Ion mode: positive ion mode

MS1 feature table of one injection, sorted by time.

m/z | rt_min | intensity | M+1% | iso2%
570.572 | 16.41 | 6.2e1 | - | -
572.508 | 16.41 | 5.1e1 | - | -
523.509 | 16.41 | 4.9e1 | - | -
540.560 | 16.41 | 9.6e1 | - | -
614.556 | 16.41 | 7.6e1 | - | -
651.656 | 16.41 | 6.5e1 | - | -
671.627 | 16.41 | 5.6e1 | - | -
643.596 | 16.41 | 5.3e1 | - | -
532.499 | 16.41 | 5.3e1 | - | -
514.519 | 16.41 | 2.8e1 | - | -
149.938 | 16.42 | 1.8e1 | - | -
158.973 | 16.43 | 6.6e1 | - | -
745.766 | 16.43 | 2.1e1 | - | -
186.155 | 16.43 | 2.0e1 | - | -
635.632 | 16.44 | 8.6e1 | - | -
560.537 | 16.44 | 7.3e1 | - | -
597.609 | 16.44 | 6.9e1 | - | -
520.486 | 16.44 | 6.9e1 | - | -
661.649 | 16.44 | 6.3e1 | - | -
793.571 | 16.44 | 5.1e1 | - | -
574.542 | 16.45 | 9.2e1 | - | -
686.663 | 16.45 | 8.0e1 | - | -
584.582 | 16.45 | 5.0e1 | - | -
139.996 | 16.45 | 3.6e1 | - | -
103.958 | 16.45 | 3.3e1 | - | -
464.426 | 16.45 | 2.2e1 | - | -
642.594 | 16.46 | 7.6e1 | - | -
661.638 | 16.46 | 7.0e1 | - | -
549.536 | 16.46 | 6.0e1 | - | -
542.569 | 16.46 | 4.5e1 | - | -
143.970 | 16.46 | 2.9e1 | - | -
530.834 | 16.46 | 2.3e1 | - | -
105.956 | 16.46 | 1.2e1 | - | -
498.516 | 16.46 | 5.1e1 | - | -
146.989 | 16.46 | 4.4e1 | - | -
734.762 | 16.46 | 4.3e1 | - | -
654.583 | 16.46 | 4.0e1 | - | -
786.744 | 16.46 | 2.1e1 | - | -
586.552 | 16.47 | 7.5e1 | - | -
572.533 | 16.47 | 5.9e1 | - | -
718.727 | 16.47 | 5.5e1 | - | -
679.588 | 16.47 | 4.0e1 | - | -
129.993 | 16.47 | 2.9e1 | - | -
672.662 | 16.48 | 8.9e1 | - | -
567.576 | 16.48 | 8.8e1 | - | -
692.716 | 16.48 | 7.6e1 | - | -
575.524 | 16.48 | 5.8e1 | - | -
655.603 | 16.48 | 5.2e1 | - | -
651.647 | 16.49 | 6.6e1 | - | -
701.638 | 16.49 | 5.4e1 | - | -
736.746 | 16.49 | 3.0e1 | - | -
141.982 | 16.49 | 2.3e1 | - | -
621.625 | 16.50 | 8.9e1 | - | -
526.541 | 16.50 | 8.9e1 | - | -
522.511 | 16.50 | 8.3e1 | - | -
647.633 | 16.50 | 7.6e1 | - | -
147.938 | 16.50 | 2.2e1 | - | -
688.681 | 16.51 | 7.9e1 | - | -
629.591 | 16.51 | 7.4e1 | - | -
430.922 | 16.51 | 6.7e1 | - | -
573.509 | 16.51 | 5.2e1 | - | -
421.336 | 16.51 | 2.6e1 | - | -
577.557 | 16.52 | 8.7e1 | - | -
645.616 | 16.52 | 7.3e1 | - | -
686.648 | 16.52 | 6.8e1 | - | -
657.599 | 16.52 | 6.6e1 | - | -
611.193 | 16.52 | 4.2e1 | - | -
158.971 | 16.52 | 9.2e1 | - | -
633.616 | 16.52 | 7.5e1 | - | -
642.608 | 16.52 | 7.3e1 | - | -
702.659 | 16.52 | 6.9e1 | - | -
663.677 | 16.52 | 6.1e1 | - | -
670.629 | 16.52 | 5.9e1 | - | -
470.477 | 16.52 | 2.8e1 | - | -
772.759 | 16.52 | 2.7e1 | - | -
713.713 | 16.52 | 2.7e1 | - | -
680.603 | 16.53 | 3.7e1 | - | -
613.632 | 16.53 | 2.8e1 | - | -
581.592 | 16.54 | 9.6e1 | - | -
652.675 | 16.54 | 9.2e1 | - | -
690.691 | 16.54 | 8.8e1 | - | -
512.517 | 16.54 | 7.1e1 | - | -
506.480 | 16.54 | 5.2e1 | - | -
139.997 | 16.54 | 2.4e1 | - | -
539.540 | 16.55 | 5.3e1 | - | -
565.566 | 16.56 | 6.8e1 | - | -
546.507 | 16.56 | 6.6e1 | - | -
545.472 | 16.56 | 3.8e1 | - | -
505.450 | 16.56 | 2.8e1 | - | -
605.578 | 16.57 | 8.2e1 | - | -
510.501 | 16.57 | 7.6e1 | - | -
583.616 | 16.57 | 4.7e1 | - | -
482.475 | 16.57 | 4.0e1 | - | -
634.887 | 16.57 | 3.6e1 | - | -
669.596 | 16.57 | 3.2e1 | - | -
649.643 | 16.57 | 8.4e1 | - | -
406.341 | 16.57 | 8.1e1 | - | -
574.544 | 16.57 | 8.1e1 | - | -
551.531 | 16.58 | 6.9e1 | - | -
641.587 | 16.58 | 6.1e1 | - | -
498.505 | 16.58 | 5.7e1 | - | -
696.640 | 16.58 | 4.2e1 | - | -
391.298 | 16.58 | 1.8e1 | - | -
619.599 | 16.59 | 9.4e1 | - | -
726.686 | 16.59 | 3.9e1 | - | -
136.028 | 16.59 | 2.8e1 | - | -
631.607 | 16.60 | 8.1e1 | - | -
430.923 | 16.60 | 7.7e1 | - | -
682.650 | 16.60 | 5.3e1 | - | -
714.698 | 16.60 | 5.1e1 | - | -
535.500 | 16.60 | 4.8e1 | - | -
673.932 | 16.60 | 2.6e1 | - | -
147.941 | 16.60 | 2.5e1 | - | -
745.663 | 16.61 | 2.2e1 | - | -
629.575 | 16.62 | 5.6e1 | - | -
598.613 | 16.62 | 5.3e1 | - | -
532.498 | 16.62 | 4.8e1 | - | -
742.727 | 16.62 | 3.0e1 | - | -
102.091 | 16.62 | 2.4e1 | - | -
649.655 | 16.63 | 7.3e1 | - | -
573.496 | 16.63 | 6.5e1 | - | -
569.591 | 16.63 | 6.4e1 | - | -
668.632 | 16.63 | 6.3e1 | - | -
613.544 | 16.63 | 5.9e1 | - | -
716.710 | 16.63 | 5.6e1 | - | -
509.499 | 16.63 | 3.9e1 | - | -
353.301 | 16.63 | 3.2e1 | - | -
436.391 | 16.63 | 2.4e1 | - | -
643.589 | 16.63 | 6.4e1 | - | -
494.483 | 16.63 | 5.8e1 | - | -
492.447 | 16.63 | 4.1e1 | - | -
730.721 | 16.63 | 4.0e1 | - | -
761.739 | 16.63 | 2.0e1 | - | -
554.562 | 16.64 | 9.7e1 | - | -
677.674 | 16.64 | 6.2e1 | - | -
508.488 | 16.64 | 6.1e1 | - | -
397.330 | 16.64 | 5.3e1 | - | -
569.568 | 16.64 | 5.0e1 | - | -
756.747 | 16.64 | 2.3e1 | - | -
657.605 | 16.65 | 5.4e1 | - | -
521.495 | 16.65 | 4.2e1 | - | -
167.041 | 16.65 | 3.7e1 | - | -
304.978 | 16.65 | 1.7e1 | - | -
265.970 | 16.66 | 7.8e1 | - | -
688.669 | 16.66 | 7.8e1 | - | -
629.585 | 16.66 | 5.7e1 | - | -
757.708 | 16.66 | 2.1e1 | - | -
518.475 | 16.67 | 4.9e1 | - | -
676.682 | 16.68 | 9.2e1 | - | -
633.608 | 16.68 | 7.9e1 | - | -
579.560 | 16.68 | 7.7e1 | - | -
681.691 | 16.68 | 5.9e1 | - | -
642.593 | 16.68 | 7.1e1 | - | -
703.689 | 16.68 | 5.5e1 | - | -
746.753 | 16.68 | 3.3e1 | - | -
579.575 | 16.69 | 8.6e1 | - | -
511.507 | 16.69 | 3.5e1 | - | -
149.948 | 16.69 | 1.5e1 | - | -
635.629 | 16.70 | 9.5e1 | - | -
647.630 | 16.70 | 9.0e1 | - | -
567.570 | 16.70 | 8.5e1 | - | -
144.989 | 16.70 | 8.1e1 | - | -
565.557 | 16.70 | 7.8e1 | - | -
553.542 | 16.70 | 6.7e1 | - | -
691.679 | 16.70 | 5.6e1 | - | -
685.647 | 16.70 | 4.3e1 | - | -
111.022 | 16.70 | 3.2e1 | - | -
495.473 | 16.70 | 2.6e1 | - | -
103.962 | 16.70 | 2.4e1 | - | -
490.437 | 16.70 | 2.3e1 | - | -
560.520 | 16.71 | 7.4e1 | - | -
672.639 | 16.71 | 7.0e1 | - | -
566.904 | 16.71 | 3.9e1 | - | -
469.929 | 16.71 | 3.7e1 | - | -
652.677 | 16.72 | 9.3e1 | - | -
651.650 | 16.72 | 8.1e1 | - | -
675.664 | 16.72 | 7.8e1 | - | -
586.532 | 16.72 | 6.6e1 | - | -
573.523 | 16.72 | 5.2e1 | - | -
506.480 | 16.72 | 5.1e1 | - | -
129.993 | 16.72 | 4.0e1 | - | -
589.546 | 16.73 | 7.7e1 | - | -
689.641 | 16.73 | 4.7e1 | - | -
170.108 | 16.73 | 2.3e1 | - | -
572.520 | 16.74 | 6.5e1 | - | -
102.088 | 16.74 | 2.7e1 | - | -
609.621 | 16.74 | 9.5e1 | - | -
628.579 | 16.74 | 8.3e1 | - | -
362.940 | 16.74 | 7.3e1 | - | -
657.607 | 16.74 | 7.0e1 | - | -
539.531 | 16.74 | 5.7e1 | - | -
637.637 | 16.75 | 8.6e1 | - | -
551.545 | 16.75 | 7.7e1 | - | -
615.559 | 16.75 | 7.1e1 | - | -
546.507 | 16.75 | 7.0e1 | - | -
520.492 | 16.75 | 6.6e1 | - | -
510.505 | 16.75 | 6.3e1 | - | -
713.677 | 16.75 | 3.1e1 | - | -
766.745 | 16.75 | 3.1e1 | - | -
856.214 | 16.75 | 1.8e1 | - | -
